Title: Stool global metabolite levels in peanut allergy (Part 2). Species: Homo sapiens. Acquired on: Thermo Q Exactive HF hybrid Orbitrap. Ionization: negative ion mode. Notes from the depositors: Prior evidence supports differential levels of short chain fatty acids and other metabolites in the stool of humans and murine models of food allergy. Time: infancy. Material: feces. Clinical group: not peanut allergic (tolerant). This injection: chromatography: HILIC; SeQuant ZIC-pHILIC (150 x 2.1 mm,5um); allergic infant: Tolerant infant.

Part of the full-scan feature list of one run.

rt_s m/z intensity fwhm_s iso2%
762 143.107 1.8e5 39 -
763 245.066 8.9e4 14 -
763 87.008 8.9e4 59 -
763 94.963 4.1e4 13 -
765 131.034 5.2e4 11 -
765 275.125 4.4e4 16 -
765 122.967 3.5e4 9 -
765 105.935 3.5e4 9 -
766 323.062 8.6e4 22 -
766 547.237 5.9e4 21 -
767 232.028 2.6e5 13 -
767 101.023 1.5e5 33 -
767 341.158 6.0e4 16 -
767 233.078 5.5e4 23 -
767 170.057 3.5e4 20 -
769 230.030 3.6e4 16 -
769 246.073 3.5e4 24 -
770 229.046 3.7e4 15 -
772 359.062 2.0e5 16 -
772 105.935 4.3e4 12 -
772 116.996 4.0e4 8 -
773 94.996 3.6e4 8 -
774 178.072 8.7e4 16 -
774 96.976 3.7e4 10 -
777 242.051 1.2e5 13 -
777 247.031 1.1e5 15 -
777 122.024 3.5e4 17 -
778 172.957 3.9e4 33 -
780 566.157 8.4e4 43 -
780 148.991 7.0e4 12 -
780 91.039 5.5e4 24 -
780 378.188 5.3e4 17 -
780 301.104 5.3e4 17 -
784 163.024 2.3e5 19 -
784 287.136 1.8e5 17 -
784 349.161 1.2e5 15 -
784 224.971 8.2e4 18 -
784 89.039 4.6e4 23 -
784 96.976 4.2e4 22 -
784 94.996 3.6e4 29 -
786 335.062 9.7e4 21 -
786 93.000 3.6e4 42 -
786 129.055 3.5e4 33 -
787 71.013 4.6e4 13 -
787 113.023 3.9e4 12 -
788 383.119 7.3e4 35 -
788 202.119 6.3e4 14 -
788 122.967 5.1e4 36 -
788 232.130 5.1e4 13 -
788 129.091 4.2e4 32 -
788 189.003 3.9e4 14 -
790 111.019 5.4e4 13 -
790 425.130 5.3e4 32 -
790 190.035 4.3e4 13 -
790 105.935 3.8e4 29 -
791 637.183 4.1e4 14 -
792 307.151 1.0e5 19 -
792 94.963 3.9e4 15 -
794 71.013 6.7e4 10 -
794 525.144 5.9e4 26 -
794 230.126 5.8e4 17 -
794 91.039 5.8e4 13 -
794 282.065 5.6e4 15 -
794 89.008 4.7e4 10 -
797 129.055 4.3e4 21 -
797 165.019 3.9e4 17 -
797 131.034 3.4e4 30 -
799 98.024 4.1e4 49 -
799 89.038 4.0e4 10 -
799 123.901 3.9e4 46 -
800 323.146 8.0e4 22 -
801 122.967 5.7e4 26 -
801 128.035 3.6e4 13 -
801 113.024 3.6e4 23 -
803 121.029 1.3e5 49 -
803 353.072 1.2e5 36 -
803 89.008 4.5e4 17 -
803 94.963 4.2e4 27 -
804 143.107 1.9e5 27 -
805 355.088 4.2e4 27 -
805 287.052 3.5e4 17 -
807 96.976 4.0e4 18 -
809 274.141 6.2e4 17 -
809 203.067 5.4e4 14 -
809 182.012 4.1e4 13 -
809 161.009 3.6e4 13 -
812 123.901 3.4e4 10 -
813 191.019 8.1e4 14 -
813 185.009 7.4e4 15 -
813 421.066 5.5e4 18 -
813 217.035 4.8e4 17 -
813 267.108 3.7e4 17 -
814 152.986 6.9e4 10 -
814 111.019 5.5e4 27 -
814 300.072 3.8e4 14 -
816 307.072 6.6e4 17 -
817 252.981 3.9e4 16 -
817 94.963 3.7e4 18 -
818 121.029 1.2e5 5 -
819 101.060 2.5e5 444 -
819 156.943 1.2e5 45 -
819 95.979 8.7e4 153 -
819 125.986 3.8e4 13 -
819 223.045 3.7e4 14 -
821 123.901 3.7e4 14 -
822 129.055 3.7e4 25 -
824 339.128 4.9e4 16 -
827 92.021 5.6e4 89 -
829 213.007 2.1e5 19 -
829 166.054 9.2e4 143 -
829 157.134 3.9e4 24 -
832 285.132 1.6e5 14 -
832 307.162 5.9e4 26 -
832 94.963 3.8e4 12 -
836 665.215 2.0e5 45 7
836 422.115 7.1e4 19 -
836 93.000 4.7e4 83 -
837 87.008 6.2e4 86 -
838 89.038 4.5e4 14 -
839 161.045 1.0e5 69 -
841 105.935 3.6e4 11 -
847 89.009 4.3e4 14 -
847 246.992 3.5e4 18 -
848 91.039 6.4e4 70 -
850 94.963 3.8e4 14 -
851 230.997 3.7e4 16 -
851 583.119 3.5e4 22 -
852 203.056 8.1e4 14 -
852 353.072 5.3e4 31 -
853 307.151 2.1e5 26 -
853 809.256 1.1e5 22 12
853 80.011 4.4e4 18 -
853 89.008 4.0e4 9 -
857 647.204 8.9e4 18 8
857 225.085 4.8e4 13 -
859 259.013 4.6e4 19 -
859 89.038 4.4e4 17 -
859 96.976 3.7e4 20 -
860 130.087 1.3e5 112 -
860 105.935 4.0e4 22 -
864 111.019 4.6e4 36 -
864 80.011 4.5e4 40 -
865 89.008 4.4e4 17 -
868 105.935 3.6e4 14 -
869 222.915 7.6e4 36 -
869 154.014 4.1e4 9 -
870 122.967 9.2e4 69 -
870 146.965 8.4e4 54 -
873 156.943 1.9e5 63 -
873 172.957 1.3e5 39 -
873 303.131 8.3e4 16 -
873 162.959 4.6e4 26 -
873 111.019 4.4e4 15 -
873 89.039 4.0e4 10 -
874 184.967 4.4e4 71 -
877 188.939 9.7e4 63 -
880 228.932 4.1e4 34 -
881 254.982 7.5e4 17 -
881 91.039 6.1e4 44 -
881 98.024 3.5e4 48 -
882 94.963 3.5e4 20 -
886 111.019 3.8e4 14 -
887 321.130 5.2e4 17 -
889 105.935 4.2e4 26 -
890 235.953 6.8e4 30 -
890 421.066 5.3e4 50 -
890 147.029 3.4e4 21 -
890 93.018 3.4e4 54 -
892 96.976 9.2e4 5 -
894 168.981 6.7e4 10 -
894 93.000 4.9e4 46 -
894 182.996 4.1e4 9 -
894 278.034 3.5e4 12 -
895 90.027 7.9e4 139 -
896 128.035 3.7e4 21 -
896 93.018 3.6e4 19 -
898 196.923 9.0e4 8 -
898 238.891 6.6e4 14 -
899 152.917 9.9e4 17 -
899 174.937 4.9e4 8 -
899 260.873 4.8e4 17 -
899 123.901 4.2e4 47 -
899 129.091 3.8e4 14 -
899 98.963 3.4e4 8 -
900 180.942 5.4e4 15 -
900 192.910 4.5e4 28 -
900 336.859 4.3e4 13 -
900 187.108 4.1e4 23 -
900 105.935 4.1e4 20 -
902 168.963 9.7e4 11 -
902 216.981 5.8e4 13 -
902 133.013 5.6e4 15 -
902 129.055 3.9e4 54 -
903 171.138 5.5e4 141 -
903 173.008 3.6e4 11 -
904 158.934 1.4e5 23 -
904 189.040 1.3e5 9 -
904 89.038 4.9e4 5 -
904 111.019 4.2e4 18 -
904 147.029 3.6e4 6 -
904 258.882 3.5e4 26 -
905 133.013 4.5e4 5 -
907 101.023 6.1e4 29 -
907 235.953 6.1e4 11 -
907 224.906 5.1e4 26 -
908 95.979 6.3e4 26 -
908 91.039 6.0e4 15 -
908 96.976 5.7e4 6 -
909 93.000 5.0e4 26 -
909 94.963 4.3e4 25 -
911 261.007 1.2e5 18 -
911 175.065 8.3e4 5 -
911 111.019 4.7e4 8 -
911 105.935 3.5e4 16 -
914 178.950 3.5e4 58 -
915 129.055 4.7e4 33 -
915 96.976 4.7e4 15 -
915 176.071 3.5e4 34 -
916 80.011 7.3e4 56 -
916 115.039 3.7e4 21 -
918 122.967 1.0e5 20 -
918 93.018 4.2e4 15 -
919 87.008 1.2e5 19 -
919 174.476 3.8e4 13 -
919 175.575 3.5e4 14 -
920 191.019 2.6e5 20 -
920 197.006 2.5e5 14 -
920 205.035 1.4e5 15 -
920 131.034 7.8e4 16 -
920 128.035 4.6e4 11 -
920 258.981 4.3e4 11 -
920 373.209 3.8e4 14 -
921 89.008 5.4e4 21 -
921 230.982 3.7e4 15 -
921 94.963 3.6e4 6 -
923 166.054 9.7e4 554 -
924 174.983 1.9e5 14 -
924 218.988 7.3e4 14 -
925 175.067 2.0e5 7 -
925 171.139 8.6e4 49 -
925 111.019 5.6e4 10 -
925 89.039 5.3e4 7 -
928 162.959 7.7e4 29 -
928 91.039 6.0e4 23 -
928 105.935 4.7e4 10 -
928 131.034 3.4e4 8 -
931 128.035 3.5e4 12 -
933 101.023 6.4e4 64 -
933 89.008 4.8e4 24 -
933 94.963 4.4e4 14 -
941 116.928 3.4e4 24 -
944 111.019 4.4e4 17 -
944 94.963 3.8e4 21 -
947 129.103 6.4e4 23 -
947 89.038 5.0e4 9 -
947 94.996 3.5e4 9 -
948 122.967 1.4e5 30 -
948 96.976 4.1e4 19 -
951 89.008 4.8e4 14 -
954 111.019 3.8e4 14 -
958 122.967 1.5e5 28 -
958 94.963 3.6e4 11 -
959 235.953 5.8e4 389 -
961 93.018 3.6e4 9 -
962 88.039 9.3e4 69 -
963 105.935 4.1e4 39 -
963 116.928 4.0e4 11 -
964 115.039 3.6e4 12 -
968 90.027 7.8e4 51 -
968 307.151 6.1e4 52 -
968 111.019 3.7e4 12 -
970 130.087 1.2e5 171 -
970 91.039 6.6e4 65 -
970 302.052 4.2e4 17 -
971 116.071 1.3e5 252 -
971 207.502 6.6e4 18 -
971 105.935 4.1e4 31 -
972 121.029 1.4e5 158 -
975 111.019 4.1e4 9 -
975 116.928 3.9e4 13 -
979 93.018 3.5e4 22 -
981 89.039 4.9e4 39 -
984 116.928 4.4e4 12 -
986 201.135 1.8e5 21 -
986 91.039 5.4e4 13 -
986 89.008 4.3e4 8 -
986 89.038 4.1e4 9 -
986 111.019 3.5e4 9 -
989 122.967 1.3e5 10 -
989 281.108 6.8e4 50 -
989 89.008 4.7e4 16 -
993 122.967 1.2e5 5 -
993 88.039 7.8e4 200 -
994 105.935 4.1e4 16 -
994 94.996 3.4e4 19 -
995 96.976 4.7e4 52 -
995 93.018 3.4e4 14 -
997 129.055 3.5e4 45 -
999 91.039 5.8e4 18 -
1002 128.035 3.6e4 27 -
1003 288.036 5.1e4 14 -
1003 111.019 4.2e4 25 -
1006 255.901 6.4e4 57 -
1006 105.935 4.3e4 20 -
1006 94.992 3.9e4 18 -
1006 93.018 3.4e4 9 -
1007 294.903 5.5e4 124 -
1007 89.008 5.0e4 12 -
1008 262.907 7.1e4 118 -
1011 89.038 5.3e4 9 -
1011 93.018 3.8e4 9 -
1012 129.055 4.2e4 42 -
1014 101.023 5.8e4 39 -
1014 89.008 5.0e4 11 -
1014 94.963 4.0e4 22 -
1015 89.039 4.2e4 5 -
1015 291.895 4.0e4 56 -
1016 235.904 6.5e4 83 -
1016 96.976 3.5e4 8 -
1017 122.967 1.5e5 67 -
1017 288.887 9.4e4 60 -
1017 394.851 6.1e4 97 -
1017 308.883 4.7e4 45 -
1017 334.896 3.5e4 120 -
1020 80.011 5.6e4 63 -
1020 111.019 3.8e4 9 -
1022 328.879 7.7e4 103 -
1026 80.011 5.1e4 16 -
1027 111.019 3.7e4 6 -
1029 89.038 5.2e4 15 -
1029 96.976 3.9e4 11 -
1030 94.963 4.0e4 16 -
1036 249.145 2.1e5 19 -
1036 95.979 8.7e4 431 -
1036 92.021 6.0e4 178 -
1038 94.992 4.2e4 31 -
1038 128.071 3.9e4 19 -
1041 101.023 5.9e4 92 -
1041 96.976 3.5e4 11 -
1043 89.008 5.5e4 23 -
1043 111.019 3.9e4 28 -
1047 96.976 4.8e4 30 -
1047 105.935 3.8e4 56 -
1048 128.034 3.6e4 43 -
1048 94.996 3.5e4 8 -
1050 117.019 8.1e4 8 -
1050 93.018 4.2e4 17 -
1051 216.060 5.1e4 26 -
1051 343.011 3.9e4 20 -
1053 171.075 7.7e4 20 -
1053 205.050 7.3e4 20 -
1053 215.064 6.9e4 23 -
1053 183.124 5.5e4 15 -
1053 89.008 5.4e4 14 -
1053 129.055 4.3e4 22 -
1053 165.040 4.2e4 53 -
1054 246.121 8.0e4 20 -
1054 93.000 5.8e4 176 -
1054 94.963 4.4e4 18 -
1055 111.019 4.1e4 28 -
1056 271.022 4.9e4 28 -
1056 285.154 4.0e4 24 -
1059 336.994 4.4e4 32 -
1059 94.996 3.5e4 5 -
1060 355.210 1.0e5 23 -
1060 91.039 7.3e4 74 -
1060 80.011 4.7e4 9 -
1061 157.123 1.8e5 42 -
1061 94.992 4.6e4 28 -
1061 376.986 3.5e4 30 -
1063 89.038 4.7e4 6 -
1064 80.011 4.2e4 20 -
1070 93.018 3.7e4 17 -
1074 89.009 4.8e4 13 -
1074 129.055 3.7e4 16 -
1076 94.963 4.1e4 16 -
1077 116.928 1.6e5 68 -
1077 96.976 3.9e4 16 -
1081 89.038 5.3e4 6 -
1081 105.935 3.7e4 26 -
1081 93.018 3.5e4 17 -
1081 94.996 3.4e4 13 -
1083 244.166 5.4e4 26 -
1083 80.011 4.6e4 6 -
1087 122.967 1.5e5 40 -
1087 165.040 4.1e4 102 -
1089 143.107 2.2e5 314 -
1089 115.076 2.1e5 467 -
1089 128.035 3.9e4 30 -
1092 80.011 4.7e4 30 -
1095 94.963 3.8e4 14 -
1095 111.019 3.7e4 18 -
1096 317.147 2.1e5 31 -
1096 96.976 4.1e4 15 -
1096 129.055 3.7e4 26 -
1098 89.038 5.2e4 9 -
1102 93.018 3.8e4 8 -
1103 161.045 4.0e4 57 -
1105 89.008 5.4e4 14 -
1105 291.895 4.4e4 60 -
